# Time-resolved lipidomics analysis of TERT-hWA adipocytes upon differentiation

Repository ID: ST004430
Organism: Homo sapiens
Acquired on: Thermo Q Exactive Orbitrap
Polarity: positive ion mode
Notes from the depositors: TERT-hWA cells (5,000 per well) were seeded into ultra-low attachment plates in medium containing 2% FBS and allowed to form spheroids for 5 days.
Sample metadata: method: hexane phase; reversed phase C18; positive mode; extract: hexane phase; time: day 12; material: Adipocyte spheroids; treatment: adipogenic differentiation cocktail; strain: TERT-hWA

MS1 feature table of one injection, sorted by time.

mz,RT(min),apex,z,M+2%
794.7238,26.93,5.4e4,-,-
649.4667,26.93,4.3e4,-,-
475.4155,26.98,2.3e5,-,-
765.5786,26.98,1.7e5,-,-
493.4091,26.98,1.6e5,-,-
531.4783,26.98,9.7e4,-,-
427.8472,26.98,9.5e4,-,-
524.8348,26.98,5.8e4,-,-
504.8490,26.98,5.5e4,-,-
305.1724,26.98,5.4e4,-,-
851.7901,26.98,5.1e4,-,-
825.7746,26.98,4.9e4,-,-
353.2668,26.98,4.3e4,-,-
272.1495,27.02,1.3e5,-,-
772.2747,27.02,7.6e4,-,-
332.8402,27.02,7.0e4,-,-
330.3006,27.02,6.4e4,-,-
258.1704,27.02,5.5e4,-,-
539.1647,27.02,5.4e4,-,-
553.1984,27.02,4.9e4,-,-
377.2689,27.02,4.8e4,-,-
332.3315,27.02,4.2e4,-,-
314.1963,27.07,1.5e5,-,-
411.1727,27.07,1.3e5,-,-
251.1630,27.07,9.7e4,-,-
288.2254,27.07,8.8e4,-,-
548.3760,27.07,8.7e4,-,-
488.3956,27.07,6.1e4,-,-
336.2022,27.07,6.0e4,-,-
311.2948,27.07,5.7e4,-,-
846.7558,27.07,5.4e4,-,-
271.1899,27.07,5.4e4,-,-
297.1689,27.07,5.0e4,-,-
537.1671,27.11,1.9e5,-,-
263.6847,27.11,1.2e5,-,-
626.2374,27.11,8.6e4,-,-
371.1629,27.11,8.5e4,-,-
283.1756,27.11,6.3e4,-,-
374.3269,27.11,4.8e4,-,-
434.3355,27.11,4.7e4,-,-
539.5428,27.11,4.5e4,-,-
251.0471,27.16,3.2e5,-,-
447.3476,27.16,3.1e5,-,-
648.4633,27.16,1.8e5,-,-
315.2534,27.16,1.3e5,-,-
754.3387,27.16,8.5e4,-,-
281.8430,27.16,8.1e4,-,-
594.6026,27.16,6.9e4,-,-
463.1316,27.16,5.8e4,-,-
773.2761,27.16,5.3e4,-,-
567.5743,27.16,5.2e4,-,-
307.1897,27.16,5.0e4,-,-
256.8509,27.20,1.7e5,3,-
257.1907,27.20,1.2e5,-,-
552.1977,27.20,9.5e4,-,-
388.8594,27.20,8.8e4,-,-
362.2271,27.20,6.5e4,-,-
264.8529,27.20,6.0e4,-,-
877.8066,27.20,5.6e4,-,-
293.8687,27.20,4.8e4,-,-
414.1836,27.20,4.2e4,-,-
444.8780,27.20,4.2e4,-,-
297.2426,27.25,3.2e5,1,-
445.6368,27.25,1.7e5,-,-
320.8716,27.25,1.3e5,-,-
504.3485,27.25,8.9e4,-,-
285.2427,27.25,8.3e4,-,-
638.6571,27.25,7.5e4,-,-
520.4375,27.25,6.7e4,-,-
334.7299,27.25,5.7e4,-,-
766.5823,27.25,4.9e4,-,-
544.4582,27.25,4.7e4,-,-
300.2537,27.25,4.3e4,-,-
459.3029,27.29,2.3e5,-,-
289.9319,27.29,1.6e5,-,-
264.9101,27.29,7.8e4,-,-
335.2563,27.29,4.4e4,-,-
483.8659,27.29,4.3e4,-,-
612.1834,27.33,2.0e5,-,-
527.3656,27.33,1.8e5,-,-
336.5681,27.33,9.9e4,-,-
666.6882,27.33,6.9e4,-,-
291.1942,27.33,5.6e4,-,-
356.2795,27.38,1.3e5,-,-
667.9516,27.38,7.2e4,-,-
796.7397,27.38,5.4e4,-,-
281.1365,27.38,5.4e4,-,-
485.3598,27.38,5.3e4,-,-
281.2110,27.38,5.0e4,-,-
601.4723,27.38,4.5e4,-,-
399.2299,27.42,2.7e5,-,-
330.0089,27.42,2.1e5,-,-
420.3198,27.42,2.0e5,-,-
251.0005,27.42,1.6e5,-,-
363.1721,27.42,1.4e5,-,-
479.3937,27.42,9.0e4,-,-
263.9356,27.42,8.9e4,-,-
319.2846,27.42,6.2e4,-,-
519.3608,27.42,6.1e4,-,-
284.2223,27.42,5.9e4,-,-
551.5152,27.42,5.3e4,-,-
399.3475,27.42,4.8e4,-,-
444.4052,27.42,4.2e4,-,-
764.5752,27.46,3.1e5,-,-
758.2226,27.46,1.6e5,-,-
370.1290,27.46,1.4e5,-,-
322.8687,27.46,8.5e4,-,-
446.3056,27.46,7.6e4,-,-
378.8306,27.46,6.3e4,-,-
384.3473,27.46,6.3e4,-,-
380.8273,27.46,6.1e4,-,-
311.2205,27.46,5.9e4,-,-
278.2694,27.46,5.8e4,-,-
257.1751,27.46,5.7e4,-,-
527.8669,27.46,5.4e4,-,-
874.7868,27.46,5.3e4,-,-
498.4006,27.46,4.4e4,-,-
264.2537,27.51,1.8e5,-,-
263.0818,27.51,9.2e4,-,-
470.2465,27.51,8.9e4,-,-
332.9995,27.51,8.1e4,-,-
308.2073,27.51,5.8e4,-,-
256.8210,27.51,5.6e4,-,-
327.1786,27.51,5.5e4,-,-
267.2687,27.51,5.2e4,-,-
282.2796,27.51,5.2e4,-,-
260.1860,27.55,1.6e5,-,-
251.2005,27.55,1.5e5,-,-
294.1551,27.55,1.4e5,-,-
334.4791,27.55,8.0e4,-,-
362.2162,27.55,4.6e4,-,-
573.8504,27.55,4.3e4,-,-
343.1734,27.55,4.0e4,-,-
538.1648,27.60,1.3e5,-,-
318.1913,27.60,8.6e4,-,-
368.2922,27.60,7.7e4,-,-
355.2821,27.60,5.1e4,-,-
402.3583,27.60,4.9e4,-,-
257.2114,27.60,4.7e4,-,-
308.8620,27.60,4.4e4,-,-
424.3638,27.64,3.3e5,-,-
262.9130,27.64,2.4e5,-,-
275.2585,27.64,2.1e5,-,-
414.3135,27.64,1.8e5,-,-
293.1733,27.64,1.0e5,-,-
476.4190,27.64,8.2e4,-,-
516.4271,27.64,8.0e4,-,-
326.2690,27.64,7.7e4,-,-
309.2841,27.64,4.6e4,-,-
472.4369,27.64,4.3e4,-,-
255.1594,27.68,2.1e5,-,-
319.2248,27.68,1.4e5,-,-
281.1653,27.68,1.1e5,-,-
366.2529,27.68,7.8e4,-,-
405.8494,27.68,7.7e4,-,-
317.3055,27.68,6.4e4,-,-
330.1701,27.68,5.7e4,-,-
304.3003,27.68,4.3e4,-,-
267.1957,27.73,3.2e5,-,-
328.0818,27.73,1.9e5,-,-
433.3319,27.73,1.5e5,-,-
366.2644,27.73,1.1e5,-,-
297.1689,27.73,5.3e4,-,-
293.8688,27.73,5.3e4,-,-
419.8151,27.73,5.1e4,-,-
736.5438,27.73,4.4e4,-,-
492.4420,27.77,2.0e5,1,-
393.2894,27.77,1.9e5,-,-
255.2321,27.77,1.6e5,-,-
332.2065,27.77,9.3e4,-,-
285.9649,27.77,8.3e4,-,-
386.9191,27.77,8.2e4,-,-
283.8401,27.77,7.5e4,-,-
338.3420,27.77,6.9e4,-,-
422.2903,27.77,6.1e4,-,-
504.8502,27.77,6.1e4,-,-
379.2531,27.77,5.4e4,-,-
304.1758,27.77,5.3e4,-,-
259.2054,27.77,4.0e4,-,-
269.2479,27.82,1.6e5,-,-
445.9712,27.82,1.4e5,-,-
256.2638,27.82,1.4e5,-,-
347.8905,27.82,1.1e5,-,-
750.5595,27.82,1.1e5,-,-
500.2438,27.82,8.1e4,-,-
646.4603,27.82,7.5e4,-,-
295.2633,27.82,5.0e4,-,-
391.2584,27.82,5.0e4,-,-
328.2485,27.82,4.9e4,-,-
336.9025,27.82,4.6e4,-,-
365.9193,27.86,1.2e5,-,-
295.2122,27.86,7.0e4,-,-
274.1886,27.86,5.5e4,-,-
364.2335,27.86,4.3e4,-,-
285.2984,27.90,6.7e4,-,-
334.1864,27.90,6.2e4,-,-
325.2925,27.90,5.6e4,-,-
266.8500,27.90,5.6e4,-,-
356.3891,27.90,5.5e4,-,-
335.2563,27.90,4.8e4,-,-
357.1471,27.95,8.7e4,-,-
434.7808,27.95,6.4e4,-,-
309.1677,27.95,5.4e4,-,-
877.8051,27.95,4.4e4,-,-
478.3901,27.99,2.5e5,-,-
562.3664,27.99,2.0e5,-,-
832.2414,27.99,4.5e4,-,-
512.4166,28.04,2.5e5,-,-
260.1941,28.04,9.1e4,-,-
297.1314,28.04,6.4e4,-,-
415.8780,28.04,6.3e4,-,-
349.2371,28.04,5.9e4,-,-
290.1602,28.08,5.0e4,-,-
353.2301,28.08,4.9e4,-,-
497.4251,28.12,8.0e4,-,-
539.5426,28.12,4.8e4,-,-
257.2115,28.12,4.7e4,-,-
288.9556,28.17,3.6e5,-,-
335.2214,28.17,1.1e5,-,-
277.1418,28.17,8.5e4,-,-
462.1473,28.17,7.6e4,-,-
456.8474,28.17,7.4e4,-,-
311.1844,28.17,6.0e4,-,-
273.1850,28.21,2.5e5,-,-
270.2795,28.21,1.1e5,-,-
615.4882,28.21,6.7e4,-,-
363.2312,28.21,6.5e4,-,-
252.1810,28.21,5.6e4,-,-
287.1475,28.21,4.3e4,-,-
363.2528,28.26,1.4e5,-,-
252.9975,28.26,1.2e5,-,-
406.7860,28.26,8.6e4,-,-
414.1837,28.26,5.3e4,-,-
272.2225,28.26,4.9e4,-,-
277.2160,28.26,4.4e4,-,-
279.1436,28.26,4.1e4,-,-
272.1860,28.30,1.6e5,-,-
352.2481,28.30,1.3e5,-,-
362.7595,28.30,6.3e4,-,-
336.9027,28.30,5.2e4,-,-
701.2560,28.30,4.8e4,-,-
279.2321,28.34,1.5e5,-,-
464.2930,28.34,5.7e4,-,-
416.3743,28.34,5.4e4,-,-
407.8466,28.34,5.1e4,-,-
355.2822,28.34,5.1e4,-,-
356.3891,28.34,4.9e4,-,-
405.3005,28.34,4.3e4,-,-
262.0507,28.39,1.8e5,-,-
548.8769,28.39,6.9e4,-,-
361.8564,28.39,5.2e4,-,-
335.2562,28.39,5.2e4,-,-
305.2530,28.43,1.4e5,-,-
267.2321,28.43,6.9e4,-,-
555.4667,28.43,3.9e4,-,-
328.0119,28.48,2.2e5,-,-
289.2740,28.48,1.9e5,-,-
332.0059,28.48,8.0e4,-,-
377.2690,28.48,5.2e4,-,-
498.4006,28.48,4.8e4,-,-
326.3421,28.52,6.2e4,-,-
322.2228,28.52,4.6e4,-,-
430.3901,28.52,4.1e4,-,-
278.1318,28.56,6.4e4,-,-
343.1734,28.56,5.6e4,-,-
538.8006,28.61,5.3e4,-,-
334.4792,28.61,5.3e4,-,-
332.3315,28.61,5.2e4,-,-
519.3608,28.61,5.1e4,-,-
341.3054,28.61,4.8e4,-,-
260.1496,28.65,6.1e4,-,-
614.4845,28.70,1.7e5,-,-
265.1801,28.70,1.0e5,-,-
458.8441,28.70,5.6e4,-,-
529.4622,28.70,4.9e4,-,-
761.2209,28.70,4.7e4,-,-
295.1157,28.74,5.0e4,-,-
583.3784,28.74,4.8e4,-,-
374.3270,28.74,4.8e4,-,-
297.2052,28.74,4.1e4,-,-
279.1435,28.74,4.0e4,-,-
380.2800,28.78,1.3e5,-,-
288.1808,28.78,6.9e4,-,-
432.2814,28.78,4.8e4,-,-
470.3337,28.78,4.2e4,-,-
281.2110,28.83,5.8e4,-,-
701.2554,28.83,5.1e4,-,-
280.1757,28.83,4.9e4,-,-
526.4322,28.87,3.7e5,-,-
321.2407,28.87,8.0e4,-,-
281.1365,28.87,6.3e4,-,-
286.2017,28.87,6.2e4,-,-
463.1316,28.87,5.1e4,-,-
356.3891,28.87,4.9e4,-,-
773.2761,28.87,4.7e4,-,-
368.4255,28.87,4.4e4,-,-
299.2583,28.92,8.3e4,-,-
409.3725,28.92,7.7e4,-,-
389.3465,28.92,7.1e4,-,-
346.2228,28.92,4.8e4,-,-
408.3328,28.92,4.8e4,-,-
567.5743,28.92,4.5e4,-,-
341.0940,28.92,4.3e4,-,-
585.4773,28.92,3.9e4,-,-
539.5429,28.96,4.6e4,-,-
334.8374,29.00,6.9e4,-,-
320.2435,29.00,5.6e4,-,-
364.2336,29.00,4.6e4,-,-
450.3585,29.05,1.0e5,-,-
832.2419,29.05,4.5e4,-,-
369.2978,29.05,4.4e4,-,-
279.1798,29.09,1.1e5,-,-
402.8249,29.09,9.2e4,-,-
444.8782,29.09,4.1e4,-,-
277.2159,29.09,3.9e4,-,-
320.3163,29.14,7.0e4,-,-
390.8562,29.14,5.7e4,-,-
577.5397,29.14,4.0e4,-,-
414.1838,29.22,4.9e4,-,-
493.8944,29.22,4.1e4,-,-
369.1890,29.22,4.0e4,-,-
253.1801,29.27,1.4e5,-,-
312.3265,29.31,1.0e5,-,-
751.5629,29.31,6.0e4,-,-
604.7908,29.31,4.9e4,-,-
332.3316,29.31,4.7e4,-,-
317.1945,29.31,4.5e4,-,-
290.1602,29.31,4.5e4,-,-
269.1745,29.36,1.0e5,-,-
425.9070,29.36,6.8e4,-,-
364.2336,29.36,4.9e4,-,-
304.3003,29.40,5.1e4,-,-
554.1768,29.44,9.1e4,-,-
321.2057,29.44,6.2e4,-,-
276.2174,29.44,6.1e4,-,-
402.3582,29.44,5.5e4,-,-
280.1757,29.44,4.4e4,-,-
276.8788,29.49,9.2e4,-,-
368.2647,29.49,5.6e4,-,-
355.2822,29.49,5.5e4,-,-
290.9526,29.49,4.4e4,-,-
353.2671,29.49,4.2e4,-,-
337.2355,29.53,8.5e4,-,-
317.1363,29.53,4.9e4,-,-
478.9276,29.53,4.6e4,-,-
592.8216,29.53,4.3e4,-,-
428.1994,29.58,1.2e5,-,-
400.8280,29.58,9.0e4,-,-
272.2588,29.58,6.5e4,-,-
468.8727,29.58,6.1e4,-,-
422.2904,29.58,5.6e4,-,-
265.2166,29.62,1.4e5,-,-
441.7886,29.62,9.9e4,-,-
331.2234,29.62,8.9e4,-,-
557.4461,29.62,6.8e4,-,-
504.3486,29.62,6.0e4,-,-
821.7429,29.62,4.7e4,-,-
362.7594,29.67,6.7e4,-,-
497.3981,29.71,7.2e4,-,-
419.3521,29.71,5.6e4,-,-
311.2948,29.71,5.4e4,-,-
263.1641,29.71,3.9e4,-,-
278.2694,29.75,5.8e4,-,-
325.2925,29.75,5.7e4,-,-
363.3111,29.75,4.9e4,-,-
568.3255,29.80,4.6e4,-,-
317.1945,29.80,4.2e4,-,-
341.0943,29.80,4.1e4,-,-
585.4499,29.84,6.8e4,-,-
267.1207,29.89,1.1e5,-,-
437.3465,29.89,6.2e4,-,-
352.2340,29.89,6.0e4,-,-
464.2932,29.89,5.5e4,-,-
409.9182,29.89,5.2e4,-,-
606.7879,29.89,5.2e4,-,-
361.8564,29.89,5.1e4,-,-
402.3584,29.89,5.0e4,-,-
362.2271,29.89,4.7e4,-,-
306.3006,29.93,1.7e5,-,-
261.2428,29.93,9.4e4,-,-
287.9618,29.93,8.0e4,-,-
291.8718,29.93,7.4e4,-,-
736.5440,29.93,5.8e4,-,-
290.1603,29.93,4.6e4,-,-
338.2324,29.97,7.9e4,-,-
315.1499,29.97,5.6e4,-,-
291.1943,29.97,5.1e4,-,-
356.3890,30.02,5.9e4,-,-
702.5368,30.02,5.2e4,-,-
279.1944,30.02,4.3e4,-,-
283.1755,30.06,6.6e4,-,-
298.2460,30.06,6.4e4,-,-
773.2757,30.06,5.2e4,-,-
458.8441,30.06,4.8e4,-,-
469.3936,30.11,9.1e4,-,-
687.2023,30.11,9.0e4,-,-
332.3316,30.11,5.5e4,-,-
300.2171,30.15,4.9e4,-,-
456.2304,30.15,4.2e4,-,-
332.8972,30.19,7.0e4,-,-
